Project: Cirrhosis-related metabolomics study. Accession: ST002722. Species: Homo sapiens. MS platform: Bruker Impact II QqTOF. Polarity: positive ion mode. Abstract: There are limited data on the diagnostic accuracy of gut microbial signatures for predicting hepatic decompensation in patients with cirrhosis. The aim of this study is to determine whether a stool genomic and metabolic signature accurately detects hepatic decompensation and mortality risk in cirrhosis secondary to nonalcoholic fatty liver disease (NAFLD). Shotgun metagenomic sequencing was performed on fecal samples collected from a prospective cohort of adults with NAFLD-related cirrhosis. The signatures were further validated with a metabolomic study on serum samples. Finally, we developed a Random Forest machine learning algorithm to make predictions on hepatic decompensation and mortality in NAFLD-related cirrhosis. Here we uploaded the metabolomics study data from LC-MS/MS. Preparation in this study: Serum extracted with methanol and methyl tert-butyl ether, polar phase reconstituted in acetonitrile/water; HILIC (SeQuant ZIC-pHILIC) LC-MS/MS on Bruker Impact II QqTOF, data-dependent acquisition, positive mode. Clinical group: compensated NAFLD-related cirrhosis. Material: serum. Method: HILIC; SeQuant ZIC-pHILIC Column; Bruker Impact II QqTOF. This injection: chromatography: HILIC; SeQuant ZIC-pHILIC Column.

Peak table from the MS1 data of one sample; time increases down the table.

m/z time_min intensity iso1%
730.121 2.94 8.7e2 -
673.416 2.99 2.2e3 -
225.112 2.99 1.7e3 -
795.810 2.99 1.7e3 -
712.907 2.99 1.6e3 -
825.077 2.99 1.4e3 -
846.846 2.99 1.2e3 -
709.903 2.99 1.2e3 -
695.295 2.99 1.1e3 -
257.139 2.99 1.0e3 -
798.561 2.99 1.0e3 -
675.078 2.99 8.9e2 -
301.119 3.05 2.1e3 -
167.069 3.05 1.4e3 -
715.706 3.05 1.4e3 -
718.504 3.05 1.3e3 -
712.709 3.05 1.0e3 -
727.317 3.05 9.8e2 -
773.799 3.05 9.6e2 -
727.512 3.10 1.9e3 -
690.472 3.10 1.5e3 -
421.153 3.10 1.3e3 -
778.541 3.10 1.3e3 -
683.884 3.10 1.2e3 -
806.813 3.10 1.1e3 -
861.353 3.10 1.1e3 -
839.837 3.10 1.0e3 -
826.998 3.10 1.0e3 -
771.037 3.10 9.7e2 -
717.945 3.10 8.1e2 -
782.977 3.14 2.5e3 57
349.202 3.14 1.9e3 -
745.525 3.14 1.9e3 -
190.086 3.14 1.4e3 -
707.100 3.14 1.4e3 -
854.351 3.14 1.2e3 -
744.517 3.14 1.2e3 -
754.330 3.14 1.1e3 -
188.126 3.14 1.1e3 -
869.106 3.14 9.2e2 -
386.245 3.14 8.9e2 -
189.077 3.19 1.6e3 -
213.111 3.19 1.4e3 -
500.324 3.19 1.2e3 -
271.243 3.19 1.2e3 -
419.232 3.19 1.1e3 -
821.327 3.19 1.1e3 -
745.271 3.19 1.1e3 -
750.523 3.19 9.0e2 -
128.107 3.24 2.0e3 -
804.489 3.24 1.7e3 78
410.328 3.24 1.7e3 -
600.338 3.24 1.3e3 -
767.537 3.24 1.0e3 -
881.598 3.24 9.4e2 -
690.479 3.29 1.5e3 -
686.689 3.29 1.4e3 -
842.594 3.29 1.1e3 -
741.926 3.29 1.1e3 -
701.696 3.29 1.0e3 -
756.274 3.29 9.6e2 -
908.634 3.29 9.3e2 -
533.327 3.29 9.2e2 -
747.532 3.29 9.1e2 -
750.736 3.29 8.6e2 -
887.560 3.29 8.6e2 -
343.215 3.29 8.5e2 -
681.084 3.34 1.1e3 -
718.712 3.34 1.0e3 -
827.563 3.34 9.7e2 -
890.868 3.34 7.4e2 -
872.359 3.39 1.1e3 -
132.101 3.44 1.7e3 -
807.068 3.44 1.2e3 -
767.032 3.44 1.0e3 -
86.097 3.44 1.0e3 -
835.834 3.44 9.7e2 -
430.266 3.44 9.7e2 -
813.566 3.44 9.4e2 -
886.868 3.44 9.3e2 -
868.355 3.44 8.8e2 91
800.058 3.44 8.7e2 -
767.387 3.49 2.8e3 43
701.493 3.49 1.9e3 -
187.141 3.49 1.8e3 -
665.284 3.49 1.5e3 -
769.403 3.49 1.4e3 -
715.906 3.49 1.4e3 -
854.577 3.49 1.4e3 -
704.297 3.49 1.4e3 -
315.137 3.49 1.1e3 -
843.341 3.49 1.1e3 -
883.609 3.49 9.4e2 -
679.973 3.49 8.0e2 -
743.385 3.54 2.4e3 36
178.088 3.54 2.2e3 -
791.387 3.54 1.6e3 -
806.167 3.54 8.6e2 -
86.060 3.59 2.4e3 -
730.317 3.59 1.3e3 -
